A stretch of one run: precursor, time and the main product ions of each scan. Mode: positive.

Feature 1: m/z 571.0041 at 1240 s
291.3576|1
339.2891|23
340.2632|38
341.2899|3
401.3349|1
431.0553|100
431.8334|14
552.4840|2

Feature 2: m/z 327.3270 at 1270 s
97.0943|41
133.0341|24
153.0747|41
170.9839|24
220.2127|44
220.9955|21
233.1513|24
251.2306|13
255.0927|100
260.9868|19
263.2833|86
267.2314|25
271.2097|83
282.3227|71
296.2588|23
299.1201|28
315.0078|25
319.0771|13

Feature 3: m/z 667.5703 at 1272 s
197.1925|35
310.2617|29
345.2164|21
346.0994|25
356.9073|25
400.2028|14
402.2009|15
443.2594|33
527.4951|38
544.5028|31
570.4618|63
595.5198|13
607.5255|100
617.3912|26
623.8541|19
631.8207|62
649.1141|85
650.2603|53

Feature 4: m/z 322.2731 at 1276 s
136.8257|3
163.1421|4
183.0909|3
260.7771|3
304.0275|8
304.2610|5
322.2716|100

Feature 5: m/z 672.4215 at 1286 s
184.0952|9
331.3550|9
370.1466|7
465.4035|12
511.5320|13
523.5123|8
531.5549|17
549.4750|7
570.5341|8
573.5226|11
574.4511|14
585.2585|11
589.5507|10
622.3477|23
637.3853|12
640.3329|13
654.6417|31
672.4279|100

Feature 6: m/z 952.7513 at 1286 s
124.9982|10
143.0609|6
184.0731|100
198.0563|6
286.9925|9
341.3053|22
358.3950|6
541.7412|5
609.6605|6
644.5466|6
693.4780|8
745.4683|8
767.4636|10
769.4834|48
797.7794|5
913.8360|5

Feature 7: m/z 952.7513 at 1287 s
341.3651|16
535.4227|10
688.6307|15
693.4878|20
732.4791|26
779.5667|11
811.6349|23
852.3621|11
858.4082|15
875.3859|11
892.6161|12
893.4832|100
894.5541|58
915.9197|10
916.6279|37
917.6583|14
934.5660|95
935.5552|39

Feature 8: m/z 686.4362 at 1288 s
184.0890|100
270.7809|32
333.1063|25
374.1167|18
383.1211|18
393.7634|19
407.2287|36
506.3153|44
544.5481|20
546.4894|29
547.4381|17
588.3283|25
589.4637|34
606.5123|27
609.5183|26
643.2403|24
660.9598|29
668.6672|52

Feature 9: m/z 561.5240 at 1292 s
245.1772|5
246.2809|7
247.1786|5
263.1614|9
264.1622|21
265.2616|6
280.1404|43
281.2617|100
282.1797|53
320.1895|4
340.9427|2
390.2752|4
501.3586|2
503.4789|3
525.4316|3
526.3289|3
543.3719|11
544.5043|10

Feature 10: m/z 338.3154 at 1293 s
96.0546|2
151.1489|12
167.1905|4
177.1454|4
181.2116|3
189.1353|3
193.1915|5
246.2330|5
263.2318|5
264.2822|3
265.2002|4
292.9822|5
296.3432|4
302.2661|6
303.3572|22
320.3863|33
321.3691|100
338.3161|7

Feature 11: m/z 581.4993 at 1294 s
95.0865|9
100.0388|23
155.0096|9
184.0730|100
185.0764|11
189.0755|27
190.0792|9
259.0283|6
295.3197|12
341.3044|39
392.2929|9
393.2958|27
440.3394|42
567.3936|7

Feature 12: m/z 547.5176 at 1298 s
145.1482|3
163.8259|2
282.1922|3
320.3422|2
340.4141|3
341.3144|11
395.4037|4
443.2043|7
447.2433|4
456.3405|4
475.4173|2
487.3911|20
488.3644|100
501.5669|4
503.5235|4
506.2587|2
529.3544|22
530.3610|4

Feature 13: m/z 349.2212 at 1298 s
123.0421|1
142.1107|1
144.0651|3
170.0143|13
205.9804|5
207.0644|2
207.9693|32
209.0767|3
265.0623|6
266.0791|44
267.1797|3
331.2669|12
332.1317|100
333.1449|10

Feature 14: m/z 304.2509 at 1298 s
110.8525|3
133.8729|3
224.9420|3
257.1584|3
266.9224|3
270.2108|4
304.2507|100

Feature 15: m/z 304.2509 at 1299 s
113.0420|7
123.1081|10
153.1447|28
164.0340|15
174.1935|32
185.0222|39
201.1401|6
220.1917|9
245.2027|6
269.2616|10
286.1559|54
287.2752|100

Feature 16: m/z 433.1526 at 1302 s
159.0479|4
187.0517|4
215.1368|14
223.0578|8
244.9762|13
271.1941|5
279.0610|39
318.8740|3
321.0427|69
321.9467|3
322.8734|23
335.2141|16
377.0562|100
378.2736|3
401.2457|3
415.3098|16
416.3124|15
417.4170|4

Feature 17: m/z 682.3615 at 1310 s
393.0858|4
525.1801|17
581.2422|100
637.3047|48

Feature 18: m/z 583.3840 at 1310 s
147.1167|4
148.1198|3
219.1742|7
239.0464|4
240.0498|3
241.0530|2
296.1118|2
337.0233|13
338.0269|17
339.0281|14
393.0856|10
394.0891|27
395.0912|26
470.1211|10
471.1234|18
525.1774|2
526.1828|23
527.1860|100

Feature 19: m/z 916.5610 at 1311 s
181.1015|6
184.0729|100
190.8256|6
235.0103|6
247.8611|6
272.7396|7
341.2990|6
384.8159|6
430.9500|6
431.3847|7
466.1208|6
509.9159|6
525.1657|6
581.2442|24
611.6395|6
662.8511|6
687.6226|7
758.9783|6

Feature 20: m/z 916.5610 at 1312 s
463.4469|10
517.1695|11
526.4355|12
581.2947|18
627.5868|13
633.4958|11
637.3087|100
705.4924|11
718.4122|9
726.5134|10
731.6359|28
794.7324|34
829.5791|69
857.5582|27
862.4626|14
874.4697|17
875.7260|10
898.5364|80

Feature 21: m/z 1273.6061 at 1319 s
469.1333|2
525.1829|16
581.3040|42
637.2889|100
637.9687|4

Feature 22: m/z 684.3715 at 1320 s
184.0725|3
314.3599|2
337.0234|4
338.0266|5
339.0289|5
359.0291|5
393.0847|5
394.0885|13
395.0926|7
471.1258|4
525.1880|4
526.1852|18
527.1855|39
581.2346|4
582.2455|33
583.2486|100
637.2930|3
639.3101|14

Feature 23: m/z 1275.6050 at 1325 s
469.1843|2
470.1891|1
525.2563|8
526.2789|16
527.1329|4
581.3036|22
582.2888|31
583.2200|24
637.3124|55
638.3582|100
639.3241|62
640.1373|2

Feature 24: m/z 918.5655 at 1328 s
125.0001|6
147.1177|9
184.0732|84
337.0241|31
338.0287|19
341.3038|11
393.0848|27
394.0894|31
395.0942|9
470.1107|11
525.1758|52
526.1844|52
527.1878|36
581.2407|36
582.2462|100
583.2481|76
654.3036|8
833.5715|6

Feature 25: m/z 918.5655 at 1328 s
341.1140|13
440.3970|8
449.4221|18
505.9063|12
564.2307|54
634.8984|74
637.7637|26
638.6364|14
679.6590|14
689.2749|21
741.5454|54
777.5430|29
794.7195|8
805.6217|49
817.7452|6
891.2480|13
900.6010|100
901.7810|65

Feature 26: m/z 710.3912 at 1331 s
208.8899|22
436.7341|18
519.6863|10
544.5765|10
569.5223|22
621.3688|27
637.5220|51
654.2207|28
668.5608|21
674.4471|31
676.0912|71
692.3716|100
693.7340|26

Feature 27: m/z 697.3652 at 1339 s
102.0537|6
106.8594|6
178.0720|6
184.0731|100
185.0767|13
186.0035|6
214.1593|6
288.0427|6
314.1561|6
377.8896|7
442.4692|6
525.1620|8
538.7145|6
559.1349|6
567.6855|6
581.2395|49
585.0004|6
637.3035|25

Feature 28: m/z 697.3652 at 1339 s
344.1091|19
347.2296|51
356.9239|82
367.4281|45
393.2051|60
431.2727|68
476.7460|100
526.3681|56
537.5768|16
559.4064|20
564.4398|18
586.5418|86
598.4363|36
599.6521|50
640.2706|58
650.8156|25
679.4431|17
680.5345|41

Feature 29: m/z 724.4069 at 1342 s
184.1835|25
213.1810|26
323.1916|88
358.4449|69
458.2782|26
475.4231|40
556.4857|29
573.3296|51
583.5835|25
626.6572|100
627.7031|61
642.4722|39
668.5120|57
680.3125|27
681.5585|45
705.5294|69
706.3911|43
707.4850|45

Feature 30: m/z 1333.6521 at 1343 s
392.2640|17
442.3253|12
688.2020|21
772.3231|96
805.7959|15
850.7225|48
879.7393|31
958.9144|73
1118.8657|16
1164.8373|13
1267.2871|11
1277.7164|21
1279.2607|44
1293.5518|80
1315.4297|100

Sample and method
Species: Mus musculus
Mass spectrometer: LTQ Orbitrap Velos
Run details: time: 6 days; strain: C57BL/6J; treatment: West Nile virus E218A mutant; extract: MPLEx chloroform/methanol, lipid phase; method: LC-MS/MS lipidomics, positive mode, C18 150 mm; material: brain cortex
Dataset: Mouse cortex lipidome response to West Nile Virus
